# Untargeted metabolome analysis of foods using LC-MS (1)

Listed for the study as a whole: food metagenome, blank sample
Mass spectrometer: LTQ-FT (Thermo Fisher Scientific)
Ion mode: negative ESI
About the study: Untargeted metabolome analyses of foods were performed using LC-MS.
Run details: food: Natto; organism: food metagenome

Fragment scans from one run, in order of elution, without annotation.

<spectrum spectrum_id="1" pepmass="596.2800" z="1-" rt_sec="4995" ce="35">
<mz>577.8914 559.9345 465.3774 432.2687 416.3215 415.2650 414.2495 413.2260 411.3873 318.1578 317.0796 316.1748 315.1027 283.2830 279.3055 278.2631 277.2480 243.1095 242.0543 241.0722 224.9910 222.9823</mz>
<intensity>4 4 3 4 12 100 38 26 5 6 34 31 41 16 91 91 82 29 29 69 3 10</intensity>
</spectrum>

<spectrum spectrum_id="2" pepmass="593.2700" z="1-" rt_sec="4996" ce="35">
<mz>413.3141 315.0487 277.2438 241.0087 223.0905</mz>
<intensity>50 44 100 37 4</intensity>
</spectrum>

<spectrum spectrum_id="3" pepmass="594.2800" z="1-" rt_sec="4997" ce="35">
<mz>414.3353 413.2581 333.2505 316.1823 315.1196 278.3317 277.2265 242.1073 241.0048 223.0638</mz>
<intensity>10 52 2 4 46 19 100 3 45 3</intensity>
</spectrum>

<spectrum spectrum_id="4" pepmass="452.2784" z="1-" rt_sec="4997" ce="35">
<mz>255.2380</mz>
<intensity>100</intensity>
</spectrum>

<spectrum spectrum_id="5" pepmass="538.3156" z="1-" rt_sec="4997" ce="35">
<mz>478.3532</mz>
<intensity>100</intensity>
</spectrum>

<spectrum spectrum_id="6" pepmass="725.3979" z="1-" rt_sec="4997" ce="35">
<mz>707.3914 706.5944 681.6824 681.0132 679.2105 664.6115 651.3376 513.6656 427.1197 415.3966 397.1202 391.2506 383.3537 297.9069 265.3310</mz>
<intensity>11 4 2 3 100 3 3 2 2 3 5 3 2 2 5</intensity>
</spectrum>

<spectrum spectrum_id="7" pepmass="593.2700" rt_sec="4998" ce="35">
<mz>413.2336 333.1002 315.1379 277.2328 241.0150 223.0638</mz>
<intensity>48 2 39 100 38 3</intensity>
</spectrum>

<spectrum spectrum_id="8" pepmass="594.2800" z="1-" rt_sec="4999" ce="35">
<mz>431.3631 414.2219 413.2424 316.1890 315.0358 278.1831 277.2459 241.0230 223.0747</mz>
<intensity>2 12 52 2 45 19 100 47 4</intensity>
</spectrum>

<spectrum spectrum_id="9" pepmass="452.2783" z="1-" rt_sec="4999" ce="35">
<mz>256.2722 255.2878</mz>
<intensity>15 100</intensity>
</spectrum>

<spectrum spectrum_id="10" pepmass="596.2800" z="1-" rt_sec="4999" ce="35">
<mz>578.4748 577.4583 536.4632 416.1847 415.2676 414.2516 413.2915 335.1693 333.2988 318.0898 317.1929 316.1434 315.0870 283.2007 279.2515 278.2669 277.2994 242.9856 241.9398 241.0295 225.0503 223.0199</mz>
<intensity>3 3 3 6 82 38 30 3 3 4 41 39 49 6 97 78 100 30 26 54 3 4</intensity>
</spectrum>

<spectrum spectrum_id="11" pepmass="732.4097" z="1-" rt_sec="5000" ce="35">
<mz>714.2180 687.7093 686.4916 672.4959 671.8188 627.4604</mz>
<intensity>2 4 47 100 15 2</intensity>
</spectrum>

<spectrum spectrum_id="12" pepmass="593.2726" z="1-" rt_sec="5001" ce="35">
<mz>414.2155 413.2419 316.0756 315.0815 278.3365 277.2576 241.0842 223.0583</mz>
<intensity>11 61 5 44 18 100 44 6</intensity>
</spectrum>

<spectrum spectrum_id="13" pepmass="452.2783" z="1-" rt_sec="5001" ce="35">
<mz>256.2757 255.2993</mz>
<intensity>14 100</intensity>
</spectrum>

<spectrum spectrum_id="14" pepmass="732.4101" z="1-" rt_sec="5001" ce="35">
<mz>714.3819 701.8057 686.4217 672.3907 627.5233</mz>
<intensity>5 2 46 100 3</intensity>
</spectrum>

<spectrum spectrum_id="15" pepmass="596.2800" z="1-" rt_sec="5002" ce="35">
<mz>535.5659 433.2291 416.2520 415.2505 414.2435 413.3202 333.1949 318.1204 317.0850 316.0197 315.0707 283.2980 280.3277 279.2814 278.2654 277.2669 243.0278 242.0646 241.0604 224.9972 223.9784 223.1009</mz>
<intensity>4 4 10 74 35 36 3 3 41 31 37 4 7 88 100 94 21 32 47 4 3 10</intensity>
</spectrum>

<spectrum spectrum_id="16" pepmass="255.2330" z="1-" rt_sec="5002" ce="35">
<mz>255.2368 238.8484 237.2020 226.9598 225.1880 218.9249 212.0503 211.2038 209.1195 198.1643 195.0603 193.1436 185.1876 183.1916 181.0610 170.0952 169.1554 167.1462 157.1171 153.1494 146.8171 141.1703</mz>
<intensity>8 4 100 4 9 4 5 90 4 5 5 12 3 12 3 2 4 14 5 3 2 2</intensity>
</spectrum>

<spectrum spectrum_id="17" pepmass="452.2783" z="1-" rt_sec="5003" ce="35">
<mz>256.2626 255.2665</mz>
<intensity>12 100</intensity>
</spectrum>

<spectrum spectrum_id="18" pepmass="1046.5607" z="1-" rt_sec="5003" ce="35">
<mz>1029.2119 1028.4817 1025.3842 1016.7485 1015.6812 1002.2698 1000.5232 986.6339 957.8192 947.3237 942.0432 931.5527 914.4244 857.5947 823.6309 816.4082 715.3791 704.6616 659.4840 545.2643 430.3029 407.1166</mz>
<intensity>56 100 6 15 33 55 19 6 8 8 10 17 8 7 16 7 16 36 16 16 18 6</intensity>
</spectrum>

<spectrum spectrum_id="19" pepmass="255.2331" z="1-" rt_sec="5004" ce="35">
<mz>239.0173 237.8765 237.1361 225.1746 219.1992 211.9990 209.0912 199.1851 193.2345 181.1475 172.9752 147.1435 136.8416 130.1187 126.9935 93.0001 85.0234 76.9069</mz>
<intensity>18 3 100 7 10 9 3 4 3 19 3 4 4 7 5 3 5 6</intensity>
</spectrum>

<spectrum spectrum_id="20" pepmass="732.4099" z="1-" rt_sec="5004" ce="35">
<mz>714.3867 702.5029 688.6967 686.3910 672.4434 627.4537 405.2549</mz>
<intensity>2 2 5 55 100 2 2</intensity>
</spectrum>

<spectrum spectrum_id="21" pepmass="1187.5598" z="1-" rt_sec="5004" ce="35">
<mz>1168.5796 1122.9933 1097.6622 1067.6248 1052.6311 1044.9697 1036.7891 1034.7365 1016.2126 1007.6504 996.2218 901.3228 736.6685 679.7421 660.4000</mz>
<intensity>88 12 13 80 12 15 49 12 13 83 23 75 100 49 73</intensity>
</spectrum>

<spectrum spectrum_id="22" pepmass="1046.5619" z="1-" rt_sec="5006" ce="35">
<mz>1028.1270 1019.3113 1018.2773 1015.4580 1002.6647 965.6703 946.5502 945.4312 922.0352 870.6753 826.9342 807.7609 732.6938 648.3678 615.3458 598.6819 582.6086 549.2258 518.3806 480.5128 466.1058 364.2277</mz>
<intensity>100 24 13 48 26 10 28 62 14 22 28 62 31 10 19 9 9 8 18 16 25 40</intensity>
</spectrum>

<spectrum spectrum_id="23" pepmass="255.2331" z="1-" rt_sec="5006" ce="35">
<mz>238.9958 237.1895 227.1784 212.9344 211.1745 208.9586 205.1149 195.1267 193.1454 166.9765 155.0188 143.1816 130.0875 122.9393</mz>
<intensity>3 100 5 9 67 7 4 4 15 4 6 2 4 2</intensity>
</spectrum>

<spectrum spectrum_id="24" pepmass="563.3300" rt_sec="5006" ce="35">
<mz>545.4105 527.4279 503.4107 502.4318 382.2977 333.2060 291.1964 273.0585 271.2708</mz>
<intensity>100 18 7 19 8 74 24 14 4</intensity>
</spectrum>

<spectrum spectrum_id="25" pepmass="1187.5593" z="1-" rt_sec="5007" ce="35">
<mz>1168.6844 1164.6953 1154.4194 1147.1222 1143.5765 1142.7288 1123.4163 1099.5735 1034.3398 1024.5653 1006.5933 995.4193 858.4553 794.5261 695.2023 670.5026 648.2081 639.4266 473.0374</mz>
<intensity>100 53 23 23 16 88 19 12 34 48 38 41 81 39 37 53 45 59 16</intensity>
</spectrum>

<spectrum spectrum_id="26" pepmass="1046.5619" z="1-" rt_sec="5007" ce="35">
<mz>1029.7969 1028.7611 1023.4885 1017.7216 1007.9226 1003.7614 1002.7511 993.6035 962.5247 955.3768 929.3950 915.4336 821.5260 806.7194 790.5665 705.5695 647.5431 646.5162 633.2567 584.3135 506.0994 431.0468</mz>
<intensity>100 24 7 35 20 54 14 22 9 13 8 13 5 4 12 25 26 15 21 5 4 11</intensity>
</spectrum>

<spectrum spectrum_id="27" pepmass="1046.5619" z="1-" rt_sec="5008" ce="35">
<mz>1028.4912 1027.4385 1019.1682 1016.6902 1014.3384 1010.4861 1002.2667 983.5168 982.2212 931.0170 924.5189 900.3792 808.3505 800.7611 790.4535 788.5956 785.3718 749.6836 733.8203 722.5046 616.2926 495.4898</mz>
<intensity>100 4 19 9 4 11 4 4 6 32 3 12 11 6 7 12 12 4 13 9 11 11</intensity>
</spectrum>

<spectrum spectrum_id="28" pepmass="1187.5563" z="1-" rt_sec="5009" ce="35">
<mz>1168.6431 1151.8776 1143.6194 1142.5066 1141.7068 1125.8297 1100.8809 1058.6108 1035.6835 1034.8301 1027.5068 1024.8478 1019.1000 1016.3298 997.6453 960.6559 903.5087 863.8289 843.0125 697.2391 685.7013 555.7031</mz>
<intensity>76 27 87 14 44 43 26 17 31 55 18 15 100 14 23 70 46 38 58 18 20 47</intensity>
</spectrum>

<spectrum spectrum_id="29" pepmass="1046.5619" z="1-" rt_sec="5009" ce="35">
<mz>1029.3530 1021.2699 1017.4502 1003.5701 1002.5935 969.1605 960.6989 942.4979 820.5569 814.8065 800.5804 786.4497 648.7928 519.8488 454.2565 453.5515 391.3489</mz>
<intensity>100 8 7 61 15 8 43 25 40 26 9 8 11 7 6 19 15</intensity>
</spectrum>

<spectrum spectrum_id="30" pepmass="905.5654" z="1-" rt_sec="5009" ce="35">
<mz>888.2045 887.3446 885.8834 859.2740 845.5954 843.6357 841.6935 776.0872 774.5331 748.6299 741.0421 728.7464 722.5430 714.4213 575.2402 560.1676 475.9665 452.2046 426.7194 372.1174 330.3552 321.0897</mz>
<intensity>30 21 28 62 64 17 47 51 27 41 34 19 21 20 28 22 66 100 30 23 25 26</intensity>
</spectrum>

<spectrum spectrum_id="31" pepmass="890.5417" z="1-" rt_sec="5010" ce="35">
<mz>872.6026 860.5392 847.0965 844.1551 839.8576 830.4554 826.3051 812.4796 802.6015 794.2261 759.5970 742.0833 741.3457 729.3920 723.7369 609.4482 500.1696 445.3701 309.1550 307.1849 295.1105 293.3152</mz>
<intensity>18 9 10 22 10 100 58 15 16 34 12 16 97 11 17 9 11 13 13 11 11 43</intensity>
</spectrum>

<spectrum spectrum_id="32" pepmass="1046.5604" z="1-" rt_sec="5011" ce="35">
<mz>1032.1655 1030.1580 1029.4238 1019.5687 1016.2596 1003.8734 1002.6096 987.2799 960.6813 946.6251 942.5795 941.6628 932.7472 859.7037 815.8674 814.1038 705.5648 644.2443 615.1798 512.3772 497.5799 370.7885</mz>
<intensity>30 18 100 14 30 33 9 15 20 15 18 19 14 14 11 14 30 9 18 9 34 12</intensity>
</spectrum>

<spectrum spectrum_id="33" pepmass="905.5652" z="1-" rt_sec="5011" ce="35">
<mz>887.5562 886.6937 869.8954 861.5884 858.9893 849.3236 848.3112 757.3587 746.4794 732.5490 714.5918 678.7131 619.6133 592.1266 572.5997 498.4365 490.5507 489.5402 463.1776 368.1627 356.2189 294.1037</mz>
<intensity>54 21 29 51 25 29 63 37 20 20 21 39 23 24 19 100 37 28 36 47 34 24</intensity>
</spectrum>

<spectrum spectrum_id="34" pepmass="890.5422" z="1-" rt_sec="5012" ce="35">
<mz>876.1984 872.6584 872.0272 867.7127 854.6903 846.7260 844.2109 830.4182 826.5480 812.3915 794.5715 790.6656 786.8690 767.5877 741.9459 741.3315 710.8712 630.0014 603.3448 462.9290 326.0643 293.2660</mz>
<intensity>7 15 7 12 7 9 25 100 26 17 14 7 6 7 5 89 7 5 6 6 6 11</intensity>
</spectrum>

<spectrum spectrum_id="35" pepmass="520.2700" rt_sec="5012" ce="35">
<mz>501.5888 452.3641 433.3456 292.7721 152.9209</mz>
<intensity>2 22 100 2 8</intensity>
</spectrum>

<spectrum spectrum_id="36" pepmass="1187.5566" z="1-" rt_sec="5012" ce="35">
<mz>1171.4529 1170.7288 1169.6565 1158.7004 1144.9746 1143.7725 1105.7534 1050.8594 1041.6038 1035.3060 1025.8970 1002.7893 947.4661 843.3442 835.0928 812.6737 794.5500 740.5620 593.3588 551.5582 498.4170 365.1339</mz>
<intensity>16 64 5 6 4 5 5 8 8 8 22 5 5 8 11 21 17 15 100 9 6 14</intensity>
</spectrum>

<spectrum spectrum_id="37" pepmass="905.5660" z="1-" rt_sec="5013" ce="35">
<mz>891.4436 888.0568 887.3152 886.1669 883.0615 875.7228 874.6977 867.1118 861.5220 845.2141 826.5441 781.4732 774.3366 719.0220 701.3398 635.7899 618.6988 593.7198 550.6572 530.4863 511.9484 452.3825</mz>
<intensity>9 7 100 26 49 13 34 8 15 14 6 7 39 9 7 15 6 15 7 10 10 28</intensity>
</spectrum>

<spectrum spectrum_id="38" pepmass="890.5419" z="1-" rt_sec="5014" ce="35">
<mz>872.3002 844.7115 844.0079 830.5162 826.5630 819.2908 812.4686 811.4772 794.3938 768.6788 767.4474 759.4770 749.4085 742.1906 741.4633 723.3627 710.4890 631.2446 578.2256 516.1749 431.2999 323.3447</mz>
<intensity>13 16 10 100 29 11 51 13 13 10 13 10 11 18 88 11 14 13 11 13 17 13</intensity>
</spectrum>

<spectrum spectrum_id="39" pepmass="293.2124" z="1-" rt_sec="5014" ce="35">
<mz>275.3173 233.1673 225.2098 224.1485 223.0823 205.2352 196.1017 195.1522 181.1848 179.2005 113.0516</mz>
<intensity>100 6 3 13 9 13 12 41 4 17 5</intensity>
</spectrum>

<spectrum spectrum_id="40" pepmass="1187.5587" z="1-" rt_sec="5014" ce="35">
<mz>1170.6382 1169.5972 1143.6287 1113.5354 1106.0137 1071.7275 1067.1141 1063.8999 1026.8718 1025.7581 967.6514 896.7268 893.5908 879.5289 813.5807 810.5194 795.6543 687.0603 684.1464 593.2405 577.4281 559.2932</mz>
<intensity>100 84 89 15 29 17 13 6 64 41 23 11 12 22 6 8 26 56 25 71 25 29</intensity>
</spectrum>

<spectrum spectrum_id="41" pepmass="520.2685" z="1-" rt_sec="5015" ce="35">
<mz>503.4738 502.3283 452.3675 433.3325 171.0339 152.9882</mz>
<intensity>2 2 15 100 2 8</intensity>
</spectrum>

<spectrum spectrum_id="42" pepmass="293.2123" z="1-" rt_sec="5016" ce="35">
<mz>275.2967 265.3082 257.1251 249.2057 233.2106 231.2771 224.1719 223.0753 211.2438 205.1344 196.0853 195.1246 181.0254 179.1131 177.1505 112.9881</mz>
<intensity>100 10 2 15 3 5 22 9 2 21 10 51 2 19 6 6</intensity>
</spectrum>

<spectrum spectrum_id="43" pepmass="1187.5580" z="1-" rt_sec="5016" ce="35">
<mz>1170.8732 1169.6746 1152.3591 1151.3182 1144.8375 1130.0527 1125.5740 1100.8723 1099.6685 1089.7729 1069.8750 1035.7046 1026.4783 1025.5244 967.7014 959.8151 946.4609 944.8827 794.8089 593.3729 577.3403 533.4789</mz>
<intensity>10 17 12 24 25 18 20 17 21 11 11 22 21 16 21 16 11 13 17 100 31 19</intensity>
</spectrum>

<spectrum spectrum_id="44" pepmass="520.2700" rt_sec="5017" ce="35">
<mz>502.4763 484.0948 474.7927 452.4023 433.3679 152.9457</mz>
<intensity>4 2 3 21 100 9</intensity>
</spectrum>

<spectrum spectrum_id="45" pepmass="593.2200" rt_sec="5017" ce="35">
<mz>431.3492 413.2835 315.0931 277.2741 241.0103 223.0473</mz>
<intensity>2 44 39 100 35 4</intensity>
</spectrum>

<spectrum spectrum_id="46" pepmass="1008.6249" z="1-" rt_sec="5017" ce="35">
<mz>990.5286 972.5645 964.6235 794.4862 666.5372 665.6610 452.3420 339.3571</mz>
<intensity>100 14 3 3 19 7 8 5</intensity>
</spectrum>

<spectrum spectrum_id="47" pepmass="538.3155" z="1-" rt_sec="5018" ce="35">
<mz>478.3464</mz>
<intensity>100</intensity>
</spectrum>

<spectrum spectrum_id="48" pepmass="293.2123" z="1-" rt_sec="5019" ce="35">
<mz>275.2497 265.3047 249.2903 231.2290 224.0987 223.1121 205.1986 196.1779 195.1306 181.0671 179.1063 177.1480 167.1418 113.0434</mz>
<intensity>100 8 21 6 18 13 23 12 42 7 17 4 2 6</intensity>
</spectrum>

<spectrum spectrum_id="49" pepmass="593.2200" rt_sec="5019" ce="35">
<mz>431.2053 413.2354 315.1590 277.2395 241.0613 223.0427</mz>
<intensity>2 49 35 100 32 5</intensity>
</spectrum>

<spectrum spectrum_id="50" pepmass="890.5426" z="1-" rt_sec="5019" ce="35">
<mz>882.0450 872.8013 853.5366 847.6684 845.4377 831.6656 830.6014 827.7568 826.9781 820.2042 813.3307 809.4204 795.4783 760.6115 750.5461 742.4232 741.5297 710.7014 647.3228 518.1640 459.3896 448.2092</mz>
<intensity>21 65 18 33 25 61 29 29 68 19 37 17 30 48 30 100 50 40 23 21 35 15</intensity>
</spectrum>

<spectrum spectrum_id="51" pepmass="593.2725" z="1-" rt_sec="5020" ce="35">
<mz>413.3491 333.2047 315.0717 277.2431 241.0935 223.0167</mz>
<intensity>46 2 38 100 41 3</intensity>
</spectrum>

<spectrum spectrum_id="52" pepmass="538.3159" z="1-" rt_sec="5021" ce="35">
<mz>478.3535</mz>
<intensity>100</intensity>
</spectrum>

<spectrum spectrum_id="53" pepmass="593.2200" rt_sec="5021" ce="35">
<mz>431.1356 413.2839 315.1391 277.2198 241.0468 222.9875</mz>
<intensity>2 45 45 100 37 5</intensity>
</spectrum>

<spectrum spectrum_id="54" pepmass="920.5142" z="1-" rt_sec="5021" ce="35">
<mz>902.6473 901.7708 876.4220 874.4866 860.4587 855.7623 852.2454 838.6017 828.5235 824.6829 816.1344 789.1528 771.3749 747.0101 703.8558 646.3930 613.6071 545.3442 539.0235 510.3906 489.4679 393.8864</mz>
<intensity>33 49 61 41 53 30 13 20 9 6 15 8 100 22 13 8 22 11 7 9 7 8</intensity>
</spectrum>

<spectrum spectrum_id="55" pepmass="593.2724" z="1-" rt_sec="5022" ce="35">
<mz>413.2382 333.1828 315.0773 277.2511 241.0585 223.0658</mz>
<intensity>48 3 44 100 35 4</intensity>
</spectrum>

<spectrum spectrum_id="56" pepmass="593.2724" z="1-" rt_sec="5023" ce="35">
<mz>431.2352 414.3269 413.2205 333.1044 316.0842 315.1462 278.3162 277.2078 242.1131 241.0705 222.9517</mz>
<intensity>2 12 57 2 2 54 17 100 2 47 3</intensity>
</spectrum>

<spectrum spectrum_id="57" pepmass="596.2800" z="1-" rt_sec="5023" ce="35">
<mz>536.5085 535.6602 433.3718 416.3680 415.2888 414.2432 413.1868 335.3589 318.2071 317.1856 316.0778 315.1245 280.2947 278.3176 277.2291 243.0309 241.9906 240.9932 235.1779 234.2607 225.0408 223.1183</mz>
<intensity>2 3 2 8 90 36 34 3 4 51 37 37 6 99 100 32 29 50 3 5 3 5</intensity>
</spectrum>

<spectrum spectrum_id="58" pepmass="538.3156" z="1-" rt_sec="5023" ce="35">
<mz>502.1165 478.4103</mz>
<intensity>2 100</intensity>
</spectrum>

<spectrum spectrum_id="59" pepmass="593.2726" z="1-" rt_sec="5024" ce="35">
<mz>413.2968 315.0889 277.2728 241.0018 223.0278</mz>
<intensity>49 41 100 38 4</intensity>
</spectrum>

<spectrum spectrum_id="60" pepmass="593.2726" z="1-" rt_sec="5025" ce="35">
<mz>431.2604 414.3822 413.3190 316.0759 315.0766 278.3313 277.2249 242.0792 240.9809 223.0292</mz>
<intensity>2 9 56 5 50 18 100 2 48 3</intensity>
</spectrum>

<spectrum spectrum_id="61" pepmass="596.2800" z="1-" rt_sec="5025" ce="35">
<mz>566.2037 552.5817 481.2025 433.4161 432.3203 416.3641 415.2665 414.2316 413.2721 318.1666 317.1390 316.0781 315.1359 279.2324 278.3333 277.3101 276.3196 243.0151 242.0513 241.1225 224.1137 222.9033</mz>
<intensity>3 3 2 4 2 15 89 39 33 6 50 28 46 87 100 94 2 30 26 62 4 11</intensity>
</spectrum>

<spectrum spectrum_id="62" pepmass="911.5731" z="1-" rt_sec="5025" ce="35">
<mz>893.6293 875.5734 780.4322 762.5284 682.4683 452.4152 339.3465</mz>
<intensity>100 5 37 3 17 2 4</intensity>
</spectrum>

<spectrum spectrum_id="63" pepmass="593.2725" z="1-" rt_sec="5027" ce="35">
<mz>431.2999 414.3209 413.2118 316.1732 315.0583 278.2730 277.2787 242.0771 241.0112 223.0694</mz>
<intensity>3 10 53 5 48 19 100 2 43 5</intensity>
</spectrum>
